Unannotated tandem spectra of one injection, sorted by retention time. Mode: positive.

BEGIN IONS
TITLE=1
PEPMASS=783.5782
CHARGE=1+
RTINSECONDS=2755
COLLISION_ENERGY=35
502.375 999
503.272 137
520.272 728
521.495 130
564.260 41
599.519 220
641.294 75
679.378 73
END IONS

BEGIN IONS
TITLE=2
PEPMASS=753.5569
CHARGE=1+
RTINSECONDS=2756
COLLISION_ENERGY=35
313.381 328
461.340 488
477.340 411
479.306 999
484.682 390
497.193 354
591.077 395
717.674 450
735.087 951
735.775 568
END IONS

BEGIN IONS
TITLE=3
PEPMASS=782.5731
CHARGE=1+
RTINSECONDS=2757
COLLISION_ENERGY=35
477.382 86
502.426 999
506.141 70
520.502 469
529.018 66
751.441 123
END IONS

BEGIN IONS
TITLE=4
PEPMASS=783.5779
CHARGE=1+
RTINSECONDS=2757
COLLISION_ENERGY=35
442.879 42
502.362 999
520.215 627
599.473 69
671.183 114
709.447 128
774.146 85
END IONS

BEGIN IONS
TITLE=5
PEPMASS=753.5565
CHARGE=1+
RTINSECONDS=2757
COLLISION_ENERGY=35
479.331 425
485.436 229
497.102 287
500.994 195
648.957 189
699.515 459
717.411 195
725.542 311
735.324 999
736.494 376
END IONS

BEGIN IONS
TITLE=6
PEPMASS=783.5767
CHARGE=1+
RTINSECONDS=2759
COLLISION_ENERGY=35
502.357 999
503.317 152
519.806 65
520.413 414
521.594 108
599.612 41
629.471 47
641.405 43
724.196 45
739.328 48
END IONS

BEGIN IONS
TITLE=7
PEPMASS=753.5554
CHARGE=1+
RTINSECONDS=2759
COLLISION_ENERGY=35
428.391 258
477.343 306
500.907 303
553.535 296
633.435 255
675.185 471
699.441 465
722.989 359
723.976 414
735.251 999
END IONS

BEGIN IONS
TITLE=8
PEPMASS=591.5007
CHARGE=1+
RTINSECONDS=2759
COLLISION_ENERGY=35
261.294 383
313.263 776
317.337 213
335.240 634
573.379 999
END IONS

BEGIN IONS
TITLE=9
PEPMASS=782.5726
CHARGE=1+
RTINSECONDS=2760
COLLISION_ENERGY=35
277.249 56
458.143 58
502.341 739
520.276 999
599.819 44
670.480 77
END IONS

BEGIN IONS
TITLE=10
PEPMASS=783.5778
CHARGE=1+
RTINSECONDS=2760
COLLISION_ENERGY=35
334.402 82
427.839 129
502.395 999
503.273 65
520.358 923
521.324 73
599.284 155
600.648 163
701.877 131
END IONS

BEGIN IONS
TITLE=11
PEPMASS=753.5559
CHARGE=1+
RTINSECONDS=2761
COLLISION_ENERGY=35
313.371 276
330.973 198
387.002 250
405.371 363
484.675 223
501.962 315
616.506 204
710.103 254
723.235 345
735.491 999
END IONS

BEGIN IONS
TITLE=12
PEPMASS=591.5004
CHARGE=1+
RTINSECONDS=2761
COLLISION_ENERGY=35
243.236 90
261.245 367
313.353 792
317.332 242
335.262 679
573.380 999
END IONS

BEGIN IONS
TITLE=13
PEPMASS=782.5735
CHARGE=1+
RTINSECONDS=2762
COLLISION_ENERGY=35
370.374 40
411.407 71
502.297 999
520.486 252
599.381 87
705.480 129
END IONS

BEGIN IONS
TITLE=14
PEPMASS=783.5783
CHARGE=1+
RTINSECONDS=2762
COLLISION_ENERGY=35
443.256 127
502.335 999
503.373 224
520.391 593
521.307 81
557.048 62
599.635 58
689.511 68
END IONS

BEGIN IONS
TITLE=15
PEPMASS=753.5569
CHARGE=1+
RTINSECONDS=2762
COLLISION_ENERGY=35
405.253 286
484.731 225
497.321 190
675.256 242
699.577 283
717.619 295
723.282 322
735.370 999
736.142 303
739.452 341
END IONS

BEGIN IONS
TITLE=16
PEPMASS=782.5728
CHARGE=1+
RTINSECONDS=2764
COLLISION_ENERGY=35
319.234 346
477.121 236
502.393 818
507.764 228
520.426 999
522.286 97
570.158 99
599.553 103
763.466 90
766.313 129
END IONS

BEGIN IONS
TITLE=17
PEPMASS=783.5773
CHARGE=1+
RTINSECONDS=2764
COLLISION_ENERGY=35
477.364 186
502.381 999
503.366 64
520.395 539
695.332 49
765.609 89
END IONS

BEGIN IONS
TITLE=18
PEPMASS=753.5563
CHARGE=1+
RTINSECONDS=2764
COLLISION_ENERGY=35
461.462 724
485.269 445
512.952 484
613.794 546
675.695 833
716.766 477
723.165 679
724.025 737
734.752 633
735.460 999
END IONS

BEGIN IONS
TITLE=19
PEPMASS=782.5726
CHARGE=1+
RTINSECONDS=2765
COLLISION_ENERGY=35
477.521 247
502.402 999
510.683 238
520.456 522
551.237 47
599.550 78
707.981 62
764.429 87
765.856 91
END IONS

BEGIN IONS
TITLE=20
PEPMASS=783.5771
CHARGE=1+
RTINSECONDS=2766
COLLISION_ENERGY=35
502.393 999
520.283 415
642.639 64
668.474 45
773.538 156
END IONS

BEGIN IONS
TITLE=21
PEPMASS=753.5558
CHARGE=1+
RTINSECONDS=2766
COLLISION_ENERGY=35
313.273 264
405.352 251
427.123 300
477.227 265
496.949 308
500.845 264
723.190 583
735.220 999
736.439 385
744.127 295
END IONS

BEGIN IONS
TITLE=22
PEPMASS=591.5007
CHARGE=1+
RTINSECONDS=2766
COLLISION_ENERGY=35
243.239 96
261.277 378
313.232 700
317.274 216
335.214 599
573.364 999
END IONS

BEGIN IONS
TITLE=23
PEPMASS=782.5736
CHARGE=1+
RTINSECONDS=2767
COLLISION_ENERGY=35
244.999 43
502.310 999
520.255 597
599.652 171
641.364 66
661.350 93
694.581 178
738.757 131
END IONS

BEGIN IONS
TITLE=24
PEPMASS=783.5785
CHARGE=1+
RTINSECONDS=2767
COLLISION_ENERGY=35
443.358 78
446.264 77
502.246 879
503.274 125
520.393 999
569.419 57
600.337 51
620.636 65
708.560 130
761.546 73
END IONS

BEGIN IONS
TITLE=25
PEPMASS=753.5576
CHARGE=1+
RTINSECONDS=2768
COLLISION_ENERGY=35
479.460 490
497.116 899
498.328 592
657.281 548
671.895 524
675.478 493
714.717 456
723.973 805
732.420 800
735.396 999
END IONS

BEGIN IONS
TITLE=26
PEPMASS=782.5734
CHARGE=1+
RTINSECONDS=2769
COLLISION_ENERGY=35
477.301 190
502.367 999
520.337 309
698.453 41
746.424 144
764.602 51
END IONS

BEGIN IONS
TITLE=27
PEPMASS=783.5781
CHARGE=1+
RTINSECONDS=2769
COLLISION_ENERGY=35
349.663 96
477.076 161
502.412 999
503.358 44
520.326 418
521.488 63
522.534 41
600.297 267
END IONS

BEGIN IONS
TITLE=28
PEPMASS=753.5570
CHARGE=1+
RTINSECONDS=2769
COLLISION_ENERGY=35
477.391 676
485.176 643
497.183 312
545.392 341
546.438 256
591.431 350
681.833 229
699.331 222
722.985 304
735.214 999
END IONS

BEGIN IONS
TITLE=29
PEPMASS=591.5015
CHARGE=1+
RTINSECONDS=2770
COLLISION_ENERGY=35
261.278 421
313.255 795
317.387 246
335.232 626
573.390 999
END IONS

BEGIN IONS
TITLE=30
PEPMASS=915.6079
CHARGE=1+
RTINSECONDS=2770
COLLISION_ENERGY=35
293.158 999
457.958 648
533.613 840
641.085 769
757.105 892
764.100 521
825.774 681
871.758 639
896.222 925
897.527 957
END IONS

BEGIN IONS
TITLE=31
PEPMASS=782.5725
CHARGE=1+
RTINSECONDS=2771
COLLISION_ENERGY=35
477.310 137
502.481 999
520.397 421
526.524 46
556.479 73
626.446 81
763.260 63
END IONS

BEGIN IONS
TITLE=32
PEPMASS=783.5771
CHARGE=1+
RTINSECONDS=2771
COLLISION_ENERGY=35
445.993 47
502.439 999
503.460 393
520.340 740
521.635 100
641.432 45
709.087 65
END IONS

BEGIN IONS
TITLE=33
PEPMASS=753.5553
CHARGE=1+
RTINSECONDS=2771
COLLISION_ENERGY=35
497.309 269
501.052 180
545.473 187
546.492 254
679.992 210
699.740 207
722.937 599
724.015 414
732.246 204
735.417 999
END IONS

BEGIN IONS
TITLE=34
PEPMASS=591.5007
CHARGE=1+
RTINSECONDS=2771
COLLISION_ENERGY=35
243.230 95
313.331 700
317.377 270
335.243 678
573.442 999
END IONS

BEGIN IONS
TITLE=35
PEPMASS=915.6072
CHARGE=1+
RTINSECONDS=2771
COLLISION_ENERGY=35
523.301 219
591.377 229
608.353 188
631.439 321
687.543 355
699.397 194
755.569 249
892.205 999
896.368 521
897.498 397
END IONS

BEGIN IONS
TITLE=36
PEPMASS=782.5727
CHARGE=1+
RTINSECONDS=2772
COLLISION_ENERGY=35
443.432 47
477.425 586
502.371 887
520.403 999
551.542 203
641.555 54
708.228 154
736.830 99
761.458 184
763.493 73
END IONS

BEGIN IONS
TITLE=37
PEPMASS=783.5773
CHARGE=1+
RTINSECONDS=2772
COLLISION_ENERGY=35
307.216 61
443.375 223
502.241 830
503.351 83
520.237 999
521.453 116
556.352 56
653.777 177
685.221 80
741.877 167
END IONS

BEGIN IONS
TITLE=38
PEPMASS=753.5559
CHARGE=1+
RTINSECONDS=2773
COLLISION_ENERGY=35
313.265 315
479.153 152
545.421 185
591.901 601
612.562 179
675.535 127
699.324 217
717.306 233
735.200 999
739.604 184
END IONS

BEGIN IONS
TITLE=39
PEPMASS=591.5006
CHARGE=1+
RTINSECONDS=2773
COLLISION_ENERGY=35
243.254 108
261.264 387
313.342 693
317.382 220
335.235 629
573.367 999
END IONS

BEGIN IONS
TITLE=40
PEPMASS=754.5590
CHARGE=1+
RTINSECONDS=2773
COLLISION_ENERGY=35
223.957 427
355.119 422
477.670 999
485.325 924
501.243 618
502.425 414
573.218 405
724.920 647
736.188 806
740.550 480
END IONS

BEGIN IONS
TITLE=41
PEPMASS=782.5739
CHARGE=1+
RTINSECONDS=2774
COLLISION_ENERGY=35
477.351 946
502.426 999
520.408 314
599.657 160
624.448 98
641.633 164
761.532 120
763.287 48
END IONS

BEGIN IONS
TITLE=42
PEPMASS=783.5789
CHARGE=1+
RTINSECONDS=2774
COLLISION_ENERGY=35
302.286 57
442.402 67
444.452 41
502.436 697
503.562 66
520.329 999
521.072 47
599.389 102
764.522 46
765.315 157
END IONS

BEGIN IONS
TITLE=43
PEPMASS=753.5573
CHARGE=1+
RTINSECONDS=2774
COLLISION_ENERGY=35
475.486 203
484.879 182
497.155 628
599.675 255
699.691 196
707.429 188
723.255 317
735.440 999
738.251 263
739.145 212
END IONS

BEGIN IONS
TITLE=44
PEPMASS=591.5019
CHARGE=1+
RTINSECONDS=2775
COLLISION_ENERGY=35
243.282 108
313.292 822
317.366 237
335.329 677
573.395 999
END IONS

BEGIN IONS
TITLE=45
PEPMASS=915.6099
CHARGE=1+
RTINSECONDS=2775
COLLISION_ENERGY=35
459.262 400
461.100 475
492.142 450
659.538 574
703.190 464
704.313 416
863.224 471
871.571 378
897.048 999
897.856 611
END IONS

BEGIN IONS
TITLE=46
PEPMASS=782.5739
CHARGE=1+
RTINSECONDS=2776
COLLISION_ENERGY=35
269.079 61
502.519 712
520.469 999
599.540 112
END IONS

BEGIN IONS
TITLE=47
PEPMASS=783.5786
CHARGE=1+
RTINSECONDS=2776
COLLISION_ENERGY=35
349.227 58
396.000 148
443.290 95
446.091 56
478.040 135
502.305 722
503.353 411
520.529 999
521.509 352
599.963 86
END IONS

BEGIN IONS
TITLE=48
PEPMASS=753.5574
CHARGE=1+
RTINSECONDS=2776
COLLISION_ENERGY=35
313.177 232
423.221 188
484.795 159
591.500 331
675.430 258
681.668 170
686.521 173
717.696 423
723.194 369
735.516 999
END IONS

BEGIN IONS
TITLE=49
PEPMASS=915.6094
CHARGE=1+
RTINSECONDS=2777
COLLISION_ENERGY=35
589.299 176
751.565 156
771.586 882
784.276 258
814.385 331
823.439 213
834.015 158
879.802 128
897.237 999
898.585 431
END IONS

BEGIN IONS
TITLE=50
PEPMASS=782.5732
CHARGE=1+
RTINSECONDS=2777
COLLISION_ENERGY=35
470.561 100
502.360 999
520.315 442
599.681 137
605.667 47
654.055 177
704.366 67
737.399 78
766.370 76
END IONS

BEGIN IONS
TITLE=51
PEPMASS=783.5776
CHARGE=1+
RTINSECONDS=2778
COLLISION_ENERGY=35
443.051 107
502.455 999
503.411 230
520.219 569
521.325 348
599.561 278
624.235 104
765.790 65
767.971 117
END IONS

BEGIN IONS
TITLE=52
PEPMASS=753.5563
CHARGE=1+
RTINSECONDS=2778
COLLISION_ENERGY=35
313.259 147
369.312 208
497.348 157
501.112 170
502.181 340
621.427 197
722.792 260
724.449 319
733.823 218
735.277 999
END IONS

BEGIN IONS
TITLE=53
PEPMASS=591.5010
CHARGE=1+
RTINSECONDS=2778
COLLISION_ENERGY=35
243.299 96
261.269 365
313.365 811
317.295 247
335.279 659
573.431 999
END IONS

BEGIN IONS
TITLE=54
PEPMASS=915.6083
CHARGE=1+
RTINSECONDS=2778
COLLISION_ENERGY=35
458.123 839
467.355 506
579.442 516
694.078 365
739.315 383
753.358 999
787.369 531
869.558 556
895.513 500
897.565 512
END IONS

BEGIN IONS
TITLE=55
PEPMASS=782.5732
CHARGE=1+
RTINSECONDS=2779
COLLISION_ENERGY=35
349.223 260
486.549 41
502.395 999
520.268 639
599.290 187
719.456 131
763.412 147
END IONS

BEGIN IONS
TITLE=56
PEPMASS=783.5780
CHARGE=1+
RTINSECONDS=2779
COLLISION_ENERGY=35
385.131 62
443.412 82
502.304 999
503.467 265
520.418 593
600.708 68
642.411 70
764.980 46
END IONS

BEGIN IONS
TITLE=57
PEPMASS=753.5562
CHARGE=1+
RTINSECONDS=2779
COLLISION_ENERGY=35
313.176 152
423.358 150
477.250 189
485.118 196
497.139 191
591.562 170
717.280 260
722.980 440
724.460 200
735.278 999
END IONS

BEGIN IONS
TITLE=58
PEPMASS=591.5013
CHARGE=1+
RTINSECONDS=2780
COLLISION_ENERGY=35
243.297 91
313.348 643
317.266 212
335.229 660
573.423 999
END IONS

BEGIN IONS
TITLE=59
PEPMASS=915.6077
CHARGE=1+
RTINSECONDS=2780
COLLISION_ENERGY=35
310.336 213
556.530 343
568.193 355
634.739 417
653.231 187
717.263 381
760.720 209
872.722 245
892.326 408
897.891 999
END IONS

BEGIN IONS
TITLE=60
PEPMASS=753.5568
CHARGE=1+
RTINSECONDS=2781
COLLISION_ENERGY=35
355.652 124
363.363 146
380.979 238
461.317 266
548.082 301
627.514 126
657.439 254
699.527 242
723.114 203
735.474 999
END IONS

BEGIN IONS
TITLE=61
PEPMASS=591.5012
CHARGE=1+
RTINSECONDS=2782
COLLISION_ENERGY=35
243.290 91
313.257 771
317.360 212
335.239 619
573.405 999
END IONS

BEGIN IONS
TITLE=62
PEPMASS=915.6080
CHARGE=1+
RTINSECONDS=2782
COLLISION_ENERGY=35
398.366 218
443.353 406
461.245 237
529.117 238
538.676 239
653.226 999
717.128 238
725.691 380
888.125 259
897.490 919
END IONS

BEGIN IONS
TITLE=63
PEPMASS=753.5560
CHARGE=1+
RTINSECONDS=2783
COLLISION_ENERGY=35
499.347 288
502.337 146
539.398 163
626.402 205
633.428 257
693.581 137
699.313 221
717.328 206
723.046 180
735.456 999
END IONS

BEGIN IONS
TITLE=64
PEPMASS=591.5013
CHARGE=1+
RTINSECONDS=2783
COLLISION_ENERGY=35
243.227 106
261.270 452
313.306 734
317.372 240
335.235 690
573.433 999
END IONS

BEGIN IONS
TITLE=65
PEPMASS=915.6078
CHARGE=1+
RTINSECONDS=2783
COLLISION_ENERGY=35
593.290 537
683.339 762
757.378 693
773.377 512
776.047 503
785.385 999
833.702 621
835.366 587
893.370 586
897.726 864
END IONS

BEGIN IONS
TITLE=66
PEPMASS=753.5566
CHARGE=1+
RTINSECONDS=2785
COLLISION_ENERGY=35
319.263 123
363.733 134
405.422 160
606.521 177
659.108 188
717.417 255
723.426 160
725.328 205
735.494 999
736.523 133
END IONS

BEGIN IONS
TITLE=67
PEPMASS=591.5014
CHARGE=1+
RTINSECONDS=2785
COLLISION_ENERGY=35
261.276 419
313.288 799
317.255 260
335.336 689
573.389 999
END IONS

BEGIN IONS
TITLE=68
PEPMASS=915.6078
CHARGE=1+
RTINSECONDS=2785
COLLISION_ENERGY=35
693.330 484
696.897 999
729.342 407
752.775 479
768.801 615
784.400 535
834.257 600
865.798 437
885.623 525
899.875 470
END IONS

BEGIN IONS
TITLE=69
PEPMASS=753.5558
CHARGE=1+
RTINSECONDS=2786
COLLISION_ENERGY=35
461.224 266
464.854 568
502.471 552
601.599 238
649.278 264
675.256 520
717.241 252
722.949 489
724.126 246
735.269 999
END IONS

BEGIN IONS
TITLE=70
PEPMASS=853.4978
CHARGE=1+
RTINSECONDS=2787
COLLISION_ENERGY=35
529.434 195
542.061 161
548.053 999
548.673 726
673.559 161
691.183 108
782.554 348
810.693 178
817.333 119
835.336 112
END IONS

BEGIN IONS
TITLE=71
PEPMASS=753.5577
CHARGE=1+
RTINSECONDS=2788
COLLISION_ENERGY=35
423.331 168
427.169 145
447.118 181
464.536 432
501.215 170
559.115 219
721.298 181
723.021 379
735.365 999
739.048 334
END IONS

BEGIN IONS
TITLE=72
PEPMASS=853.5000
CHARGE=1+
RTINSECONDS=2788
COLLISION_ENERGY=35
342.753 67
355.943 59
531.272 83
548.049 999
548.745 393
673.377 109
782.357 148
817.128 166
834.606 55
835.405 80
END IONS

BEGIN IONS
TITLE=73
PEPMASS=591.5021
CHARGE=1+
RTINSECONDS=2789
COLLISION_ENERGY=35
261.197 383
279.317 41
317.324 209
335.335 619
573.380 999
END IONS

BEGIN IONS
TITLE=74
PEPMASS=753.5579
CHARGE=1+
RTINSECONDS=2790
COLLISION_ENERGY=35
330.401 196
332.217 249
335.303 230
405.248 249
464.381 178
501.175 169
615.746 259
645.911 410
730.437 192
735.264 999
END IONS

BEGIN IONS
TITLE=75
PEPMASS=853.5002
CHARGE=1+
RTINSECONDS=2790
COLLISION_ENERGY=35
369.291 114
529.340 141
548.315 999
549.673 187
673.338 97
782.586 341
817.190 230
834.443 80
835.126 133
835.736 127
END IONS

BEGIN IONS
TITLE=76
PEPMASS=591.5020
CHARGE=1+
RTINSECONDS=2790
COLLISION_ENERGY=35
243.198 108
261.262 400
313.284 722
317.235 215
335.337 634
573.380 999
END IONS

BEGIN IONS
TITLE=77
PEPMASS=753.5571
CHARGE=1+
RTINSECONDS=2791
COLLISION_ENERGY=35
319.142 250
333.293 262
405.169 539
454.877 407
477.435 313
502.409 491
505.576 486
605.195 284
723.089 821
735.380 999
END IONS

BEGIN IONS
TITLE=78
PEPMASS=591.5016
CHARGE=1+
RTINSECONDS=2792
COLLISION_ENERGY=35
243.298 80
261.236 400
313.318 787
317.364 225
335.316 660
573.398 999
END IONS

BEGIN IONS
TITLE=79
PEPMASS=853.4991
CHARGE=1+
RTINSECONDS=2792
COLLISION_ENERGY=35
356.876 56
529.272 61
547.300 48
548.213 999
549.152 84
673.402 122
691.468 49
782.080 112
812.052 54
835.613 49
END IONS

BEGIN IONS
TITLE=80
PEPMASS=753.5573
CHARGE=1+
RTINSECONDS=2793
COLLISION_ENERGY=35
358.816 163
423.076 175
477.063 259
485.355 166
496.962 238
717.320 162
721.301 266
723.119 164
735.479 999
736.471 266
END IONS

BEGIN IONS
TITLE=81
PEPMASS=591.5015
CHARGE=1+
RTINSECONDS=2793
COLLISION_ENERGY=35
261.231 370
313.288 703
317.351 228
335.293 611
573.423 999
END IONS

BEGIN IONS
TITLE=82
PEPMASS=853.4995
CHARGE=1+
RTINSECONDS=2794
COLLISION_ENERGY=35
522.523 52
527.300 59
529.455 75
548.294 999
605.491 53
782.420 177
809.087 62
817.479 185
835.016 181
835.693 74
END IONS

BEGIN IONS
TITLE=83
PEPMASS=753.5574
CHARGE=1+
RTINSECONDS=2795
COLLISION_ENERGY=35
319.322 245
350.227 358
464.736 520
477.110 396
677.915 246
722.929 759
724.132 392
734.292 267
735.532 999
736.493 372
END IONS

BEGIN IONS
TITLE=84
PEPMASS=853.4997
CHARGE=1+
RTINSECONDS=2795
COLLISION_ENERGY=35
529.477 152
548.313 999
673.639 74
691.293 82
725.304 92
782.499 279
791.763 79
807.060 81
817.444 251
835.447 163
END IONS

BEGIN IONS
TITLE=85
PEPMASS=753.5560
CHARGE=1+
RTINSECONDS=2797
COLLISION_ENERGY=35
341.202 237
502.585 396
568.376 287
659.461 273
717.188 420
723.128 250
724.181 281
725.111 226
735.534 999
736.359 268
END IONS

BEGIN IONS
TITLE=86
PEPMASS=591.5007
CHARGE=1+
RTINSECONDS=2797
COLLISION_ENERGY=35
243.268 88
261.299 384
313.238 703
317.259 239
335.250 615
573.475 999
END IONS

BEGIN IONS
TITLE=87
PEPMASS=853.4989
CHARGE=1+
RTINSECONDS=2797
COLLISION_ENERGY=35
502.233 42
542.004 54
548.288 999
673.406 74
782.449 132
791.822 47
807.099 81
817.136 53
835.101 140
END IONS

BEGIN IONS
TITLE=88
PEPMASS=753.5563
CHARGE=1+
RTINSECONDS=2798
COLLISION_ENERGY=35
228.138 222
387.454 267
540.618 211
591.741 402
612.471 238
661.482 287
717.280 495
723.052 661
724.905 205
735.411 999
END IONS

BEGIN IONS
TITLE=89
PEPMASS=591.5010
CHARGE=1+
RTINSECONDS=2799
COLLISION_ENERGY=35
243.237 110
261.246 414
313.362 767
317.299 249
335.286 748
573.470 999
END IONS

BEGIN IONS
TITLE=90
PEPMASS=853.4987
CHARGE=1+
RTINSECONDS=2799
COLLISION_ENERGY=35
529.447 135
542.676 95
548.125 999
548.837 334
575.353 109
583.261 89
593.358 80
782.474 147
817.264 84
817.885 82
END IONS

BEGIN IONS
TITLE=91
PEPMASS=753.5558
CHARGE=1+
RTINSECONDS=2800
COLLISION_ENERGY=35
313.257 485
464.469 533
649.036 557
664.827 593
699.157 920
717.569 589
722.974 999
724.273 660
734.742 559
735.601 968
END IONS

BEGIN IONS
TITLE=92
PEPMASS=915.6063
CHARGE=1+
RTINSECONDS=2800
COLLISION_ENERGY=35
461.438 636
550.350 446
609.207 527
675.591 359
736.310 317
777.524 380
829.511 445
882.517 351
897.477 999
898.745 314
END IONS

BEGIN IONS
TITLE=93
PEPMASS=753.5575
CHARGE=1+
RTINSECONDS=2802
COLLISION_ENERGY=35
341.305 203
479.400 228
501.051 206
502.425 254
568.618 199
627.926 198
675.503 310
717.612 367
722.947 480
735.222 999
END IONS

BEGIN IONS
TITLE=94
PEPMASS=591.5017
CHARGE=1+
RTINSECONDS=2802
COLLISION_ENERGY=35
243.283 111
261.257 380
313.295 683
317.330 261
335.259 574
573.409 999
END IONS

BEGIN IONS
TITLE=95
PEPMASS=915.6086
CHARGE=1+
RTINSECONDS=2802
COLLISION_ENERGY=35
335.348 292
388.410 330
498.314 439
615.125 614
645.157 313
673.333 287
695.423 290
834.002 304
879.375 286
897.516 999
END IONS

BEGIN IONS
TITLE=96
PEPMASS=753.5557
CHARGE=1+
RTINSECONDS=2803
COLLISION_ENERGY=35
405.160 202
477.379 218
591.397 143
675.346 293
699.068 276
707.346 103
717.548 249
723.027 197
724.007 88
735.312 999
END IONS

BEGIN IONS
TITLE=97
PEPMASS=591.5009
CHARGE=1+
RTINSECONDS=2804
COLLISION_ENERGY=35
243.240 90
261.322 377
313.238 735
317.391 228
335.224 648
573.426 999
END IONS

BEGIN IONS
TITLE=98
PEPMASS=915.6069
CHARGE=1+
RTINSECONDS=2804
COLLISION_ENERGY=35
324.991 306
457.919 302
458.726 375
508.958 559
541.849 434
747.343 344
790.885 445
882.687 594
897.305 999
898.715 313
END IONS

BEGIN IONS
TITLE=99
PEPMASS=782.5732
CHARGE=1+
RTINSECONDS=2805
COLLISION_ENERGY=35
358.184 51
477.344 145
502.214 999
520.340 163
599.297 55
641.640 165
652.905 329
711.172 186
END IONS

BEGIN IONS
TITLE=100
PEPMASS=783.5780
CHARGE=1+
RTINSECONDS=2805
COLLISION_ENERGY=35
432.967 72
439.525 72
502.403 816
503.454 264
519.238 93
520.324 999
556.552 53
599.388 158
END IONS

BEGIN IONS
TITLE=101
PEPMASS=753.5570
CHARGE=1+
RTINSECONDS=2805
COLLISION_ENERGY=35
313.347 170
432.324 240
477.357 203
501.274 185
591.473 250
664.309 163
675.508 150
688.161 167
724.008 197
735.445 999
END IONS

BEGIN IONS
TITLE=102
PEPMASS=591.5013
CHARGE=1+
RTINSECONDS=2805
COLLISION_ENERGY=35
243.307 95
261.190 336
313.255 796
317.229 211
335.267 636
573.359 999
END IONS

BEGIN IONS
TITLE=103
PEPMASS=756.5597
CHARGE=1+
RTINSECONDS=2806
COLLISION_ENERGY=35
435.125 279
478.581 564
496.249 964
500.328 999
518.276 225
573.248 293
589.575 179
605.930 179
713.101 227
738.805 309
END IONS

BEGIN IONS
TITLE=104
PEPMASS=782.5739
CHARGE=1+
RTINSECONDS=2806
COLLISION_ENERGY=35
258.182 161
313.311 88
411.022 106
477.286 95
502.458 410
520.196 999
599.395 140
723.269 154
763.621 97
766.144 129
END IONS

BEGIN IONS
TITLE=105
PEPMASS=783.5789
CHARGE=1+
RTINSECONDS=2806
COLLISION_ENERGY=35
443.366 119
446.231 119
502.388 999
503.406 277
520.220 663
521.267 368
588.416 114
671.595 167
697.040 119
765.609 78
END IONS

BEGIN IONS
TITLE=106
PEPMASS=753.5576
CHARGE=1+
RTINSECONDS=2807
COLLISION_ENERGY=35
423.674 346
477.319 456
497.228 360
664.698 410
675.617 254
722.659 519
723.604 389
724.307 228
735.281 999
736.560 308
END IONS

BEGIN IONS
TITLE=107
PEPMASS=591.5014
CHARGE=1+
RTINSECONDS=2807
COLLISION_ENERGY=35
243.292 95
261.299 400
313.254 649
317.358 213
335.331 614
573.368 999
END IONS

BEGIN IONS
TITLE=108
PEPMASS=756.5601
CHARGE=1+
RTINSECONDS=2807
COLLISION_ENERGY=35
496.334 306
500.241 999
501.467 127
502.445 202
545.367 174
573.356 153
608.358 123
709.395 147
725.548 170
738.675 202
END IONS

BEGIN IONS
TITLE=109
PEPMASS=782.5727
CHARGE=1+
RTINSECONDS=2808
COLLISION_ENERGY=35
292.896 78
502.489 999
511.475 132
519.964 204
520.564 118
555.504 148
736.254 220
END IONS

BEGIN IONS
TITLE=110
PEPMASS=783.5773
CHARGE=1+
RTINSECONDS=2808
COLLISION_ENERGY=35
350.206 118
502.354 999
503.320 207
520.260 493
521.283 52
555.381 72
558.820 61
562.430 56
690.462 59
END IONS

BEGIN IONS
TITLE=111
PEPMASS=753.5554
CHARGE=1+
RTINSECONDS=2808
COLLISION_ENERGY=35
443.321 408
477.220 813
501.050 643
502.427 813
648.813 551
675.380 617
699.403 432
722.844 999
734.744 547
735.523 538
END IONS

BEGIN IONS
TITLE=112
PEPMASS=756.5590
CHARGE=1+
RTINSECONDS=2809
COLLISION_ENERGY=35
265.311 272
455.265 239
478.347 618
496.361 999
500.240 508
502.397 198
545.312 176
573.207 143
615.497 139
720.600 148
END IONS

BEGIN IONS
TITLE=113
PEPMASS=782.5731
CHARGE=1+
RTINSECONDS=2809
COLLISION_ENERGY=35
267.730 88
438.301 46
477.404 283
502.314 999
520.452 365
641.529 83
670.680 55
END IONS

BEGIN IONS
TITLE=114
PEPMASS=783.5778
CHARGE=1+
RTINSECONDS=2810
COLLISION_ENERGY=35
443.366 109
477.990 51
502.350 999
503.352 231
520.427 637
521.371 99
585.242 63
599.946 77
641.149 146
773.614 149
END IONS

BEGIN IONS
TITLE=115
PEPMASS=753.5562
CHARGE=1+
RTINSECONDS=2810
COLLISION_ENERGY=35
301.268 192
319.168 145
353.177 173
477.398 158
502.456 315
542.178 175
723.065 538
723.980 220
732.372 352
735.415 999
END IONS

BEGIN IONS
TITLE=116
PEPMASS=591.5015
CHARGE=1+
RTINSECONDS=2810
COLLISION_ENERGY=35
243.222 78
261.311 373
317.315 231
335.298 609
573.380 999
END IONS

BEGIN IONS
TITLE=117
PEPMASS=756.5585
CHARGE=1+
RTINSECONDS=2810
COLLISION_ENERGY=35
427.132 241
478.147 999
496.306 398
500.437 999
597.272 170
709.235 236
710.095 190
720.326 157
737.854 272
738.624 336
END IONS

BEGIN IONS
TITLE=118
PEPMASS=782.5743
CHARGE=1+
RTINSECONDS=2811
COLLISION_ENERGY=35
383.234 82
477.296 76
502.369 999
520.495 544
569.046 114
599.353 102
END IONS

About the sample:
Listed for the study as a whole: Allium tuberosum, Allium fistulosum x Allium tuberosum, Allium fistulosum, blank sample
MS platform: LTQ-FT (Thermo Fisher Scientific)
This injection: organism: Allium fistulosum x Allium tuberosum; cultivar: Nakamidori; tissue: leaf
Project: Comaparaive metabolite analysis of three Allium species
